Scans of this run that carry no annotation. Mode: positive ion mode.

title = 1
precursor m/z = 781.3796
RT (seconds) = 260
406.1617 ... 999
259.0868 ... 546
120.0747 ... 410
519.2429 ... 375
473.2468 ... 325
388.1519 ... 264
520.2599 ... 259
491.2476 ... 210
376.2138 ... 181
407.1581 ... 175
781.3817 ... 165
217.1395 ... 151
245.1800 ... 149
261.1005 ... 146
244.0864 ... 146
314.1494 ... 139
277.1149 ... 133
233.1683 ... 131

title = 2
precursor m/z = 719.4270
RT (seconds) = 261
717.4227 ... 999
358.2135 ... 815
571.3226 ... 630
472.2584 ... 366
572.3304 ... 284
719.4366 ... 279
471.2950 ... 277
246.0863 ... 254
554.3046 ... 250
601.3373 ... 244
473.3040 ... 225
359.1708 ... 214
717.7419 ... 212
360.2036 ... 210
600.3278 ... 190
543.3397 ... 186
444.2637 ... 184
227.1757 ... 172

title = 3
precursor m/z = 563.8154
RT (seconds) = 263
312.1555 ... 999
379.2292 ... 808
263.1364 ... 550
227.1693 ... 533
426.2370 ... 477
288.1037 ... 471
301.1704 ... 433
132.1000 ... 408
173.1294 ... 390
302.1758 ... 349
397.2498 ... 349
120.0756 ... 344
352.1894 ... 341
367.2359 ... 341
562.3078 ... 341
159.0852 ... 336
418.6769 ... 334
201.1185 ... 321

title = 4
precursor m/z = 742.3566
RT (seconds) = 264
742.3651 ... 999
371.2067 ... 825
610.2402 ... 672
739.9499 ... 628
722.9506 ... 624
246.0908 ... 613
483.2243 ... 561
215.1355 ... 550
136.0729 ... 479
612.2791 ... 468
159.0936 ... 457
435.1708 ... 449
613.3405 ... 409
640.4827 ... 405
467.0021 ... 401
734.0692 ... 398
686.2027 ... 383
319.1460 ... 371

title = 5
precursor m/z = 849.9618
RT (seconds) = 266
849.9579 ... 999
671.2916 ... 175
575.2957 ... 169
807.9805 ... 148
574.2868 ... 142
456.2544 ... 141
847.7758 ... 139
558.2082 ... 131
766.5522 ... 124
776.4270 ... 124
791.4340 ... 122
847.6653 ... 116
642.3214 ... 115
249.1234 ... 113
759.2576 ... 112
698.2518 ... 107
757.4271 ... 107
611.5992 ... 105

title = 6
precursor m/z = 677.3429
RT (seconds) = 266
677.3434 ... 999
349.1513 ... 964
448.2158 ... 456
564.3127 ... 420
202.0802 ... 318
120.0778 ... 302
577.3010 ... 284
668.8259 ... 223
350.1563 ... 190
332.1262 ... 187
331.1366 ... 185
417.2433 ... 175
565.3123 ... 157
174.0826 ... 146
566.3136 ... 145
669.3405 ... 143
247.1425 ... 140
675.3055 ... 139

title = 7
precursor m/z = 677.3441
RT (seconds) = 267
349.1498 ... 999
202.0795 ... 718
677.3384 ... 658
564.3113 ... 589
120.0758 ... 426
331.1383 ... 382
174.0854 ... 252
350.1510 ... 187
448.2187 ... 180
321.1544 ... 160
157.0572 ... 144
219.1473 ... 142
417.2406 ... 142
668.8320 ... 135
235.1044 ... 128
288.2009 ... 119
577.3278 ... 113
332.1416 ... 104

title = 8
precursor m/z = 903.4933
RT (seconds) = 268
903.4934 ... 999
589.3382 ... 285
588.3376 ... 237
477.2692 ... 221
475.2594 ... 119
441.2788 ... 110
560.3369 ... 106
342.2170 ... 102
633.3821 ... 101
146.0598 ... 91
861.4056 ... 87
740.4350 ... 85
663.8508 ... 83
692.8354 ... 83
900.3414 ... 83
853.4543 ... 79
901.4220 ... 78
385.1570 ... 77

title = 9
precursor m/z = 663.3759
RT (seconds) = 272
173.1252 ... 999
201.1188 ... 220
428.2813 ... 202
645.3464 ... 143
591.3525 ... 137
601.8138 ... 112
288.1518 ... 111
229.1545 ... 104
587.3148 ... 100
136.0716 ... 84
600.3362 ... 84
212.1044 ... 83
282.1824 ... 80
202.1273 ... 75
229.1189 ... 75
417.2509 ... 75
263.1018 ... 65
300.1927 ... 63

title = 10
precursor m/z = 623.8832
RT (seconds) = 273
622.0279 ... 999
247.1097 ... 131
187.1418 ... 68
248.1095 ... 33
185.1600 ... 32

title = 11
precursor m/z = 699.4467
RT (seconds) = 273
699.4445 ... 999
534.3672 ... 211
587.3560 ... 151
586.3596 ... 124
696.8182 ... 91
578.0757 ... 88
696.3586 ... 87
697.1168 ... 85
664.3933 ... 80
535.3670 ... 78
324.7139 ... 75
308.1950 ... 74
216.0951 ... 73
187.1070 ... 72
695.6830 ... 72
543.9407 ... 69
505.1014 ... 68
673.7890 ... 68

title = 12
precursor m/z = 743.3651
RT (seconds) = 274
743.3646 ... 999
564.3182 ... 347
246.0908 ... 227
315.1070 ... 194
333.1236 ... 183
734.3620 ... 177
462.1803 ... 148
452.1932 ... 140
579.2617 ... 136
723.3498 ... 126
417.2453 ... 125
480.1907 ... 111
218.0923 ... 108
129.0969 ... 95
565.3330 ... 94
551.2596 ... 90
677.3209 ... 88
741.3765 ... 88

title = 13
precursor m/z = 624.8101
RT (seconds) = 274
622.0284 ... 999
623.0309 ... 210
247.1107 ... 155
187.1371 ... 60
622.1110 ... 40

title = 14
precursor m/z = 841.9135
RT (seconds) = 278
841.9114 ... 999
347.1550 ... 180
331.1391 ... 177
276.1200 ... 166
448.2143 ... 160
136.0712 ... 133
349.1540 ... 115
704.3539 ... 103
796.8876 ... 102
797.4052 ... 99
832.8889 ... 95
460.2377 ... 87
627.0400 ... 86
744.0942 ... 85
499.2597 ... 80
839.9467 ... 80
839.4470 ... 79
740.8761 ... 76

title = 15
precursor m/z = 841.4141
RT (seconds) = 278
841.4076 ... 999
276.1175 ... 207
347.1541 ... 201
796.8976 ... 141
201.0830 ... 138
704.3634 ... 127
448.2132 ... 112
349.1478 ... 111
202.0832 ... 90
704.8552 ... 86
797.8887 ... 86
350.1443 ... 83
129.0616 ... 82
803.3711 ... 81
839.4042 ... 81
703.8353 ... 80
616.3321 ... 78
618.5998 ... 76

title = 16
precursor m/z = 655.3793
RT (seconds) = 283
571.3289 ... 999
359.1714 ... 989
442.2649 ... 921
472.2569 ... 864
509.2704 ... 644
246.0911 ... 492
572.3259 ... 338
325.1838 ... 331
440.2878 ... 293
443.2675 ... 287
212.1024 ... 256
424.2583 ... 225
326.2472 ... 223
341.2116 ... 219
458.2527 ... 209
554.2955 ... 200
243.1285 ... 184
622.3563 ... 179

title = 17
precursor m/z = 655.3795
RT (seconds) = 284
359.1746 ... 999
442.2635 ... 757
472.2612 ... 652
571.3279 ... 554
440.2851 ... 346
246.0882 ... 298
509.2688 ... 287
212.0975 ... 265
243.1315 ... 220
458.2378 ... 198
104.0466 ... 156
543.3315 ... 153
325.1867 ... 143
443.2762 ... 141
356.2162 ... 140
406.1931 ... 137
622.3488 ... 137
345.1558 ... 130

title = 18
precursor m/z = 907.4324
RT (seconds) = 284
907.4285 ... 999
903.7393 ... 77
233.1844 ... 75
333.1188 ... 75
338.1214 ... 73
715.8564 ... 72
862.9113 ... 72
102.0503 ... 72
229.0625 ... 71
311.1407 ... 70
215.1346 ... 70
836.8521 ... 69
898.4285 ... 68
756.8932 ... 66
779.8431 ... 66
899.4227 ... 66
733.8497 ... 65
768.6830 ... 65

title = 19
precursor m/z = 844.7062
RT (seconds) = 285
834.4260 ... 999
835.4222 ... 527
417.7107 ... 519
136.0730 ... 354
418.2239 ... 327
499.7433 ... 296
499.2509 ... 276
793.7731 ... 228
235.1404 ... 219
549.2798 ... 202
760.4167 ... 185
551.3143 ... 172
286.1720 ... 169
793.4370 ... 161
543.2965 ... 148
657.3387 ... 127
145.0927 ... 119
685.3660 ... 118

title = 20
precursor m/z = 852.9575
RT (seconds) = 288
852.9623 ... 999
680.3596 ... 497
737.4120 ... 428
671.3524 ... 314
736.9035 ... 302
807.9930 ... 279
681.3706 ... 214
671.8640 ... 199
794.9227 ... 180
794.4105 ... 139
850.0346 ... 139
546.3304 ... 136
844.4548 ... 127
660.3566 ... 124
563.8428 ... 122
664.9888 ... 118
314.2078 ... 117
631.3826 ... 112

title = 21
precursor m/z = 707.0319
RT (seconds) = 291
229.1528 ... 999
246.0878 ... 282
243.1289 ... 253
300.1834 ... 234
230.1570 ... 201
345.1606 ... 198
373.1898 ... 184
170.0913 ... 119
704.0298 ... 119
263.1356 ... 118
622.5402 ... 118
677.9933 ... 106
174.0863 ... 104
86.0957 ... 99
302.1439 ... 98
447.2437 ... 97
258.0760 ... 91
664.2032 ... 91

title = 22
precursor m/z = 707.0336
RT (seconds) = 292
229.1508 ... 999
243.1314 ... 283
246.0890 ... 206
345.1526 ... 175
120.0796 ... 119
337.1026 ... 111
300.1953 ... 111
230.1573 ... 105
302.1449 ... 105
247.0909 ... 91
611.7835 ... 87
573.3415 ... 79
607.6439 ... 79
637.0330 ... 76
553.8433 ... 75
521.7363 ... 73
195.0943 ... 70
629.9922 ... 70

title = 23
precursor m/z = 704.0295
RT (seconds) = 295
349.1506 ... 999
704.0273 ... 912
174.0842 ... 835
202.0779 ... 647
120.0767 ... 465
660.8657 ... 296
448.2185 ... 266
698.0258 ... 265
660.3533 ... 235
332.1251 ... 226
229.1510 ... 214
698.6860 ... 212
587.3297 ... 191
331.1376 ... 178
350.1475 ... 174
184.0691 ... 172
157.0599 ... 151
517.3206 ... 141

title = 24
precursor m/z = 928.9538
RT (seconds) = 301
928.9513 ... 999
373.1849 ... 111
260.1046 ... 100
596.3726 ... 87
564.3184 ... 73
345.1897 ... 73
906.4679 ... 71
529.4468 ... 69
920.4619 ... 69
921.4656 ... 66
926.4735 ... 66
232.1781 ... 63
663.3774 ... 63
417.2433 ... 61
104.0469 ... 58
911.9320 ... 58
924.9245 ... 58
618.2825 ... 56

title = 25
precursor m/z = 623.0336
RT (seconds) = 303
623.0273 ... 999
539.9998 ... 768
477.9806 ... 489
475.9903 ... 209
443.7421 ... 205
331.9530 ... 167
159.0875 ... 162
349.9770 ... 149
145.0518 ... 136
291.9190 ... 135
277.1141 ... 129
455.9837 ... 129
353.9493 ... 126
235.1111 ... 124
216.1338 ... 123
345.1317 ... 121
558.0181 ... 117
181.0795 ... 116

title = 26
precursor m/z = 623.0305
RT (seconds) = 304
540.0045 ... 999
623.0319 ... 937
415.9722 ... 397
558.0167 ... 292
477.9909 ... 256
475.9958 ... 229
479.0027 ... 219
288.9258 ... 211
559.0251 ... 210
455.9818 ... 205
331.9532 ... 202
371.9713 ... 200
307.1574 ... 187
125.9858 ... 169
120.0768 ... 165
485.7859 ... 164
350.1308 ... 151
292.1374 ... 147

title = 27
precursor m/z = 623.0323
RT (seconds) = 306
623.0299 ... 999
540.0037 ... 763
477.9831 ... 192
393.9794 ... 143
309.9494 ... 128
337.1039 ... 109
413.9748 ... 102
455.9830 ... 100
130.1038 ... 94
356.9545 ... 86
332.9603 ... 83
475.9835 ... 83
509.2600 ... 82
415.9601 ... 80
110.0657 ... 79
329.9590 ... 78
426.4833 ... 78
586.3104 ... 78

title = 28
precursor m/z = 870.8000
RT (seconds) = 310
870.7958 ... 999
381.1711 ... 565
777.9050 ... 527
494.2690 ... 365
778.4141 ... 313
704.9568 ... 224
613.8120 ... 211
86.0891 ... 189
315.2140 ... 187
604.8035 ... 184
786.3807 ... 178
640.3782 ... 173
860.4460 ... 170
867.6780 ... 167
851.9368 ... 165
657.0977 ... 162
831.0821 ... 162
783.3889 ... 160

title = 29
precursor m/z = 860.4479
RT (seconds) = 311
381.1720 ... 999
494.2634 ... 897
851.9387 ... 710
777.9150 ... 692
851.4318 ... 512
778.4109 ... 484
267.1320 ... 407
852.4376 ... 405
670.3645 ... 396
557.2837 ... 370
727.3822 ... 352
670.8668 ... 333
363.1595 ... 318
495.2608 ... 311
329.1843 ... 304
860.4413 ... 297
216.0950 ... 281
613.8297 ... 271

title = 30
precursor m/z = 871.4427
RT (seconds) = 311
871.4385 ... 999
851.9380 ... 156
778.4180 ... 151
381.1752 ... 103
261.1231 ... 96
267.1297 ... 82
608.3567 ... 82
856.1784 ... 80
376.7242 ... 76
494.2509 ... 74
485.2766 ... 72
760.4075 ... 70
768.8784 ... 69
215.1397 ... 68
216.0998 ... 66
670.3638 ... 66
553.1748 ... 62
597.3123 ... 62

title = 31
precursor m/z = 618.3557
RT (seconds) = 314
231.1649 ... 999
446.7365 ... 612
552.8167 ... 490
213.1549 ... 400
503.7697 ... 356
232.1733 ... 352
553.3029 ... 350
86.0931 ... 339
503.2771 ... 317
262.1196 ... 302
519.2183 ... 286
359.9878 ... 256
234.1239 ... 254
318.1721 ... 236
390.2050 ... 236
540.0126 ... 230
374.2501 ... 229
132.0988 ... 225

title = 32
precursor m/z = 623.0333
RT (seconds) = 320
623.0295 ... 999
540.0011 ... 951
475.9951 ... 373
477.9891 ... 351
415.9818 ... 247
558.0122 ... 235
457.9763 ... 201
567.2751 ... 185
357.9594 ... 150
422.7379 ... 148
455.9984 ... 148
185.2224 ... 139
316.9441 ... 137
293.0149 ... 135
322.9874 ... 131
390.9348 ... 131
529.0562 ... 131
303.0025 ... 127

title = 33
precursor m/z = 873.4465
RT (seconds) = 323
871.7665 ... 999
871.4361 ... 476
373.1883 ... 227
345.1945 ... 99
260.1059 ... 91
175.0874 ... 69
203.0803 ... 60
866.4308 ... 60
504.2316 ... 56
873.4492 ... 50
866.1009 ... 46
716.9109 ... 45
831.9326 ... 44
618.2654 ... 44
865.7662 ... 40
374.2005 ... 36
143.1125 ... 33
346.1997 ... 32

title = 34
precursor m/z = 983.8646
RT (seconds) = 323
161.0886 ... 999
576.3165 ... 919
788.4712 ... 745
983.8663 ... 739
689.4036 ... 499
901.5514 ... 454
448.2261 ... 422
897.8245 ... 268
577.3191 ... 227
911.9289 ... 227
690.4010 ... 219
260.1618 ... 218
930.5059 ... 210
932.1560 ... 193
902.5551 ... 188
968.4828 ... 170
977.8817 ... 164
954.5362 ... 157

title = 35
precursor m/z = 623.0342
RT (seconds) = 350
623.0305 ... 999
540.0009 ... 782
185.1279 ... 419
475.9852 ... 240
477.9963 ... 225
143.0825 ... 175
507.2128 ... 175
132.0991 ... 170
289.9362 ... 156
540.9928 ... 153
249.1503 ... 139
383.1984 ... 126
492.7661 ... 126
395.9707 ... 123
443.2775 ... 122
447.1988 ... 122
333.9487 ... 120
175.0992 ... 119

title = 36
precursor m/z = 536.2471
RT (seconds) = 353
536.2441 ... 999
476.2260 ... 580
214.1576 ... 248
416.2054 ... 231
215.1720 ... 187
131.0796 ... 176
132.0896 ... 176
477.2377 ... 144
356.2005 ... 127
144.0784 ... 111
236.1432 ... 103
186.1202 ... 86
516.4393 ... 83
138.0860 ... 77
297.1710 ... 77
342.0429 ... 71
129.0639 ... 68
176.0313 ... 68

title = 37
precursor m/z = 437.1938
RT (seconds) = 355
437.1946 ... 999
190.9626 ... 114
172.9484 ... 95
331.1288 ... 69
176.9878 ... 65
249.0122 ... 56
172.0316 ... 54
131.0786 ... 53
135.0814 ... 51
175.1260 ... 50
241.9689 ... 48
292.9725 ... 48
107.0777 ... 47
229.9770 ... 46
391.2153 ... 46
363.1437 ... 45
352.9952 ... 39

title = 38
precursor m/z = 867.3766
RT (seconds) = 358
453.1667 ... 999
605.5507 ... 309
454.1718 ... 218
603.5338 ... 210
604.5367 ... 153
427.6851 ... 94
437.1860 ... 94
571.5781 ... 93
203.1053 ... 85
87.0708 ... 81
446.2581 ... 81
280.1657 ... 76
409.1019 ... 73
521.4936 ... 73
455.1839 ... 72
759.4672 ... 72
681.3958 ... 71
732.2791 ... 71

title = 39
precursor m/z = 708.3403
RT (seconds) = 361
437.1934 ... 999
184.0687 ... 456
211.1463 ... 394
271.1609 ... 201
268.2173 ... 161
272.1620 ... 159
110.0652 ... 139
648.2983 ... 136
171.1105 ... 126
125.0673 ... 123
267.1921 ... 114
300.8348 ... 99
665.0726 ... 97
337.1118 ... 96
273.1319 ... 94
414.9919 ... 94
571.2945 ... 94
149.0897 ... 93

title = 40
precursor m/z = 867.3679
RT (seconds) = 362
453.1638 ... 999
454.1738 ... 261
343.1974 ... 130
604.5491 ... 124
605.5490 ... 113
603.5308 ... 112
437.1931 ... 109
455.1757 ... 93
456.1529 ... 75
187.1416 ... 72
717.3400 ... 70
605.3246 ... 59
793.4498 ... 58
270.1802 ... 54
315.2029 ... 54
631.4032 ... 54
218.0896 ... 52
155.0790 ... 49

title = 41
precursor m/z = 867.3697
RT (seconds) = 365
453.1650 ... 999
454.1667 ... 255
455.1639 ... 111
604.5260 ... 53
606.5505 ... 52
605.5414 ... 46
603.5453 ... 41
438.2043 ... 31

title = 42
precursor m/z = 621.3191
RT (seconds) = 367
562.2564 ... 999
563.2599 ... 802
136.0705 ... 765
540.0085 ... 444
312.1296 ... 338
249.1716 ... 334
237.1039 ... 313
249.1550 ... 307
432.6513 ... 303
361.2792 ... 286
558.0058 ... 286
156.0848 ... 279
542.2817 ... 279
564.4197 ... 276
437.1829 ... 269
163.9599 ... 265
250.1603 ... 265
574.5847 ... 265

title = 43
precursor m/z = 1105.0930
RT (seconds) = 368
332.1536 ... 999
1105.1008 ... 715
403.1933 ... 528
518.2945 ... 459
1060.0688 ... 368
1060.5757 ... 320
645.3270 ... 303
871.4920 ... 263
314.1407 ... 242
516.2796 ... 240
761.4389 ... 201
1000.5232 ... 183
275.1369 ... 179
1097.5916 ... 177
1001.5268 ... 175
758.4040 ... 171
923.4825 ... 155
1096.5756 ... 153

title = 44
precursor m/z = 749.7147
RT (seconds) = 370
249.1568 ... 999
277.1530 ... 605
136.0713 ... 552
348.1924 ... 326
606.5510 ... 316
605.5482 ... 313
278.1600 ... 215
749.7241 ... 202
419.2231 ... 161
361.2753 ... 157
437.2019 ... 138
137.0794 ... 121
250.1631 ... 105
518.2868 ... 94
243.1042 ... 75
746.5970 ... 70
362.2741 ... 69
665.8403 ... 68

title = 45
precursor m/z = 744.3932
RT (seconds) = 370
605.5507 ... 999
249.1557 ... 557
606.5535 ... 362
277.1555 ... 315
420.2296 ... 154
595.8257 ... 137
161.0855 ... 135
329.1707 ... 135
725.8958 ... 131
201.0836 ... 129
356.2210 ... 122
603.5376 ... 121
136.0710 ... 118
419.2299 ... 117
624.3677 ... 117
184.0655 ... 114
518.2950 ... 114
348.1975 ... 112

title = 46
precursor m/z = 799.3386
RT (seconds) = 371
799.3317 ... 999
184.0739 ... 250
739.3083 ... 218
619.2552 ... 136
297.2008 ... 122
705.9192 ... 95
795.3658 ... 88
145.0386 ... 87
566.0462 ... 81
238.1611 ... 80
715.6643 ... 75
203.0661 ... 74
615.5201 ... 74
308.8527 ... 71
429.2079 ... 69
620.3869 ... 69
119.0798 ... 68
561.8224 ... 68

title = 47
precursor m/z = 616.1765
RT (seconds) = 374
616.1752 ... 999
557.1663 ... 212
614.1774 ... 91
337.1080 ... 89
558.1633 ... 86
149.0516 ... 43
377.2053 ... 35
109.1000 ... 29
390.1741 ... 29
285.0663 ... 28
470.0663 ... 28
200.1393 ... 27
341.2993 ... 25
591.3185 ... 25
316.9788 ... 25
308.1703 ... 24
313.1440 ... 24
557.2426 ... 24

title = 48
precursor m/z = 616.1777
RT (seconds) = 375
616.1742 ... 999
557.1650 ... 483
558.1585 ... 146
559.1609 ... 40
614.1899 ... 35
517.7678 ... 32
555.1822 ... 32
158.1063 ... 30
120.0738 ... 28
598.1669 ... 27
240.0605 ... 26
439.2422 ... 26
169.1451 ... 25
149.0515 ... 24
236.1442 ... 24
136.0703 ... 24
476.2110 ... 24
144.0748 ... 23

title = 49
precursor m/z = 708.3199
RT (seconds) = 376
708.3178 ... 999
648.3024 ... 374
337.1010 ... 270
588.2761 ... 223
266.1861 ... 210
649.3022 ... 194
395.1125 ... 150
184.0684 ... 147
338.1052 ... 93
393.1918 ... 93
395.2124 ... 91
326.2049 ... 84
149.0547 ... 81
409.0618 ... 80
327.2400 ... 79
116.1283 ... 77
312.1885 ... 76
650.3019 ... 74

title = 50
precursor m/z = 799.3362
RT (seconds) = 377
799.3367 ... 999
184.0687 ... 400
739.3231 ... 231
143.1125 ... 214
619.2592 ... 131
258.1485 ... 126
382.1330 ... 114
476.9795 ... 114
342.2244 ... 101
592.6331 ... 95
223.1511 ... 94
245.2263 ... 94
91.0469 ... 92
380.1951 ... 92
717.0284 ... 92
655.3946 ... 91
613.4515 ... 90
763.9348 ... 86

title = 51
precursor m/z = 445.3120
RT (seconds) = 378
445.3115 ... 999
215.0205 ... 127
190.9614 ... 107
178.9978 ... 93
285.0635 ... 77
149.0553 ... 67
124.1067 ... 66
409.0481 ... 61
213.9529 ... 58
232.9781 ... 55
223.0435 ... 50
283.1085 ... 50
236.9778 ... 48
178.9402 ... 46
244.9475 ... 46
165.0901 ... 45
106.0356 ... 45
128.0979 ... 45

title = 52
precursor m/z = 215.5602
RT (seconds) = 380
105.0291 ... 999
197.0091 ... 652
178.9982 ... 612
160.9872 ... 376
212.9904 ... 185
165.9935 ... 145
123.0716 ... 136
133.9197 ... 127
182.9753 ... 124
202.0049 ... 123
123.0860 ... 115
196.9203 ... 111
147.9788 ... 106
201.0397 ... 98
90.9768 ... 94
173.0118 ... 92
180.0023 ... 78
130.0397 ... 77

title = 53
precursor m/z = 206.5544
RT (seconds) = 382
105.0305 ... 999
160.9883 ... 860
197.0085 ... 808
178.9962 ... 445
77.0352 ... 212
121.0974 ... 192
184.0085 ... 189
95.0521 ... 153
150.0652 ... 153
92.9956 ... 150
106.0331 ... 140
199.0093 ... 135
84.9530 ... 130
200.9993 ... 119
185.0060 ... 117
200.0164 ... 108

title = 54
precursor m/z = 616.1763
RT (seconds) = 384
616.1755 ... 999
557.1626 ... 191
558.1625 ... 109
614.1772 ... 45
498.1584 ... 21
497.2566 ... 16
557.2186 ... 15
559.1698 ... 14
394.1131 ... 11
450.1834 ... 10
129.0993 ... 9
400.6591 ... 9
555.1736 ... 9
539.1392 ... 9
157.0731 ... 9
556.1973 ... 8
305.2042 ... 8
499.1598 ... 8

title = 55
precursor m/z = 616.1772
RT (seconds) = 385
616.1759 ... 999
557.1628 ... 389
558.1635 ... 154
614.1793 ... 63
559.1683 ... 26
498.1521 ... 22
556.1617 ... 17
555.1640 ... 17
543.1405 ... 15
557.2479 ... 15
337.1022 ... 14

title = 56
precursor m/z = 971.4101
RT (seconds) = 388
971.4075 ... 999
409.2424 ... 129
911.3620 ... 116
911.4052 ... 113
542.3236 ... 111
856.2059 ... 98
908.4810 ... 96
841.9134 ... 95
953.7977 ... 92
788.1467 ... 92
339.2401 ... 91
616.1626 ... 88
967.4316 ... 86
968.4097 ... 86
783.3672 ... 82
171.0893 ... 77
459.2155 ... 74
524.2607 ... 74

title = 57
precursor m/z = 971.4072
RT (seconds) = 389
971.4094 ... 999
967.4439 ... 122
536.2674 ... 103
649.8699 ... 98
230.1492 ... 92
966.4549 ... 91
531.2951 ... 81
532.2517 ... 79
219.1449 ... 78
293.0724 ... 77
523.2742 ... 73
413.2076 ... 71
437.1984 ... 70
734.2420 ... 70
803.6641 ... 68
247.1506 ... 67
467.1972 ... 65
698.3203 ... 65

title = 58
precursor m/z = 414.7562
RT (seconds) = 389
413.2294 ... 999
172.9493 ... 142
264.0060 ... 87
324.2124 ... 85
344.9265 ... 81
334.9282 ... 79
167.0663 ... 79
358.2376 ... 78
209.1120 ... 76
215.9843 ... 75
287.1808 ... 74
165.0918 ... 73
216.9736 ... 70
397.2403 ... 69
355.2204 ... 68
190.9591 ... 68
241.0425 ... 67
287.1488 ... 67

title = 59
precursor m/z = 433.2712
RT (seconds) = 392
284.2385 ... 999
226.2495 ... 214
285.2542 ... 158
312.2380 ... 125
144.0067 ... 124
154.9357 ... 121
195.9620 ... 120
370.2382 ... 120
387.2655 ... 112
241.1946 ... 112
190.9596 ... 107
269.2289 ... 95
136.9226 ... 87
162.0166 ... 76
97.0989 ... 69
87.0175 ... 69
311.1061 ... 69
210.9706 ... 68

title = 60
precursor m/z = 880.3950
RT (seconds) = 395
880.3966 ... 999
603.5330 ... 211
820.3805 ... 144
313.2726 ... 116
604.5358 ... 86
772.6224 ... 78
184.0733 ... 73
605.5484 ... 70
606.5546 ... 67
627.5234 ... 61
505.2869 ... 59
229.1622 ... 57
167.9789 ... 56
461.2206 ... 56
607.5603 ... 55
871.9644 ... 55
821.3992 ... 54
844.1343 ... 53

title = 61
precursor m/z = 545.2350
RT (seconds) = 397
184.0716 ... 999
485.2088 ... 430
545.2340 ... 419
223.1460 ... 247
425.1899 ... 225
105.0680 ... 135
181.0995 ... 131
185.0711 ... 112
124.9947 ... 111
141.0636 ... 107
119.0841 ... 101
426.1882 ... 97
143.0822 ... 84
241.9821 ... 74
305.1582 ... 70
110.0652 ... 65
132.9533 ... 63
131.0822 ... 63

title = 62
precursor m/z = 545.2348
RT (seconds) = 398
184.0713 ... 999
545.2332 ... 433
485.2167 ... 332
223.1476 ... 330
425.1904 ... 290
91.0474 ... 189
486.2268 ... 185
131.0790 ... 140
169.0978 ... 134
225.1126 ... 128
124.9966 ... 116
157.0962 ... 110
117.0687 ... 107
185.0808 ... 99
86.9846 ... 94
154.0677 ... 88
155.0786 ... 84
394.3914 ... 84

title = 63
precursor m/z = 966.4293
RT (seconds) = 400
966.4272 ... 999
469.2668 ... 128
425.2378 ... 105
263.1949 ... 101
477.2715 ... 99
906.4151 ... 91
413.0845 ... 87
959.7134 ... 79
281.1239 ... 78
460.2941 ... 78
228.7646 ... 77
216.0950 ... 73
627.5512 ... 73
465.2407 ... 73
597.1848 ... 72
470.2575 ... 71
860.4650 ... 71
120.0742 ... 68

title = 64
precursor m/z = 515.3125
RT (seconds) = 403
459.2471 ... 999
104.1017 ... 298
313.2751 ... 105
515.3159 ... 96
146.9803 ... 78
339.2836 ... 57
478.3261 ... 56
485.7747 ... 54
359.1762 ... 47
460.2448 ... 46
479.3416 ... 46
140.0635 ... 44
486.2708 ... 44
459.3149 ... 40
93.0616 ... 34
86.0957 ... 34
415.2195 ... 33
426.3109 ... 32

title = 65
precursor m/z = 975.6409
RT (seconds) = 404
496.3369 ... 999
497.3349 ... 239
339.2830 ... 235
184.0705 ... 104
661.8870 ... 95
612.5995 ... 95
806.4527 ... 83
104.0998 ... 82
845.3085 ... 82
954.7357 ... 76
708.5499 ... 74
536.3183 ... 74
969.0513 ... 74
498.3552 ... 73
522.3547 ... 73
555.2901 ... 72
612.7347 ... 72
523.3571 ... 71

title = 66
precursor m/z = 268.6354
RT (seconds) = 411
190.9597 ... 999
154.9363 ... 373
136.9247 ... 300
172.9513 ... 222
230.9885 ... 164
229.9834 ... 149
133.0596 ... 143
170.9149 ... 141
240.0341 ... 137
188.9241 ... 112
107.0840 ... 111
246.9933 ... 107
182.9181 ... 104
174.9754 ... 97
185.0816 ... 97
146.9919 ... 93
226.9456 ... 93
81.0636 ... 92

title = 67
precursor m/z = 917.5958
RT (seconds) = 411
482.3603 ... 999
480.3113 ... 516
438.2959 ... 340
339.2886 ... 252
483.3605 ... 161
482.2564 ... 137
481.3114 ... 114
104.1024 ... 105
484.3711 ... 78
439.3011 ... 77
340.2941 ... 76
235.1470 ... 56
462.2977 ... 51
284.2887 ... 42
485.2576 ... 38
142.0210 ... 38
605.5553 ... 38
656.5499 ... 37

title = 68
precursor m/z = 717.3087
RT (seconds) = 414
365.1354 ... 999
717.3096 ... 843
184.0686 ... 398
657.2966 ... 253
658.2878 ... 238
597.2634 ... 236
366.1376 ... 214
376.2430 ... 188
335.2018 ... 176
659.2907 ... 147
577.5150 ... 127
339.2867 ... 90
355.2067 ... 90
249.1095 ... 89
365.2391 ... 88
535.3423 ... 86
275.1560 ... 85
593.1630 ... 80

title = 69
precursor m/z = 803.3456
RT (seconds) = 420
803.3447 ... 999
184.0696 ... 575
743.3249 ... 378
606.5538 ... 239
185.0799 ... 182
605.5597 ... 171
619.5577 ... 149
447.2245 ... 127
104.1046 ... 114
744.3373 ... 113
683.3043 ... 99
745.3259 ... 99
492.2525 ... 98
472.2856 ... 97
312.1464 ... 92
362.2265 ... 91
361.2094 ... 89
159.0886 ... 86

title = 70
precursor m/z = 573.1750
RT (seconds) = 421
573.1706 ... 999
184.0708 ... 202
381.1102 ... 70
275.9828 ... 67
345.2054 ... 62
104.1016 ... 62
513.2594 ... 60
211.1350 ... 60
351.1298 ... 56
173.1273 ... 54
331.1690 ... 52
365.1370 ... 52
297.0378 ... 50
368.3382 ... 49
86.0912 ... 49
216.1198 ... 48
444.1944 ... 48
504.3687 ... 48

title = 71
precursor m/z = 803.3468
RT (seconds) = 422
803.3455 ... 999
184.0708 ... 432
743.3221 ... 166
605.5538 ... 152
464.3098 ... 123
361.2184 ... 115
618.5522 ... 101
292.0996 ... 100
131.0806 ... 94
744.3287 ... 93
619.5211 ... 90
606.5558 ... 78
617.5185 ... 75
365.1423 ... 71
301.1914 ... 68
746.3455 ... 68
185.0712 ... 67
799.4744 ... 67

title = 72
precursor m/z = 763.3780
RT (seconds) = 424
421.2321 ... 999
184.0694 ... 955
365.1324 ... 261
422.2334 ... 241
577.5164 ... 193
423.2310 ... 122
321.1329 ... 114
578.5087 ... 104
579.5225 ... 89
419.1890 ... 76
605.5609 ... 53
760.5853 ... 50
366.1360 ... 49
185.0703 ... 45
146.9787 ... 42
424.2391 ... 42
437.0828 ... 39
420.1805 ... 33

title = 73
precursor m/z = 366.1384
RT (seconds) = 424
366.1346 ... 999
105.0289 ... 447
155.1104 ... 250
202.8340 ... 243
165.0983 ... 236
195.0242 ... 206
347.2049 ... 199
106.0290 ... 189
180.1297 ... 177
243.1257 ... 147

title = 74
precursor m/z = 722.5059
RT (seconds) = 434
184.0716 ... 999
291.2286 ... 404
177.1114 ... 302
722.5093 ... 275
89.0552 ... 221
133.0814 ... 190
247.2003 ... 160
705.4719 ... 146
720.5912 ... 138
248.2043 ... 107
363.2959 ... 106
292.2256 ... 105
583.5129 ... 104
706.4896 ... 103
579.3370 ... 101
317.2395 ... 100
585.5222 ... 99
337.2732 ... 97

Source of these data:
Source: Homo sapiens
Acquired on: maXis
This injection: extract: ethyl acetate and methanol; clinical group: cystic fibrosis; method: Bruker maXis Impact II, C18 reversed-phase LC-MS/MS; material: sputum
Dataset: Longitudinal CF Sputum Samples
MassIVE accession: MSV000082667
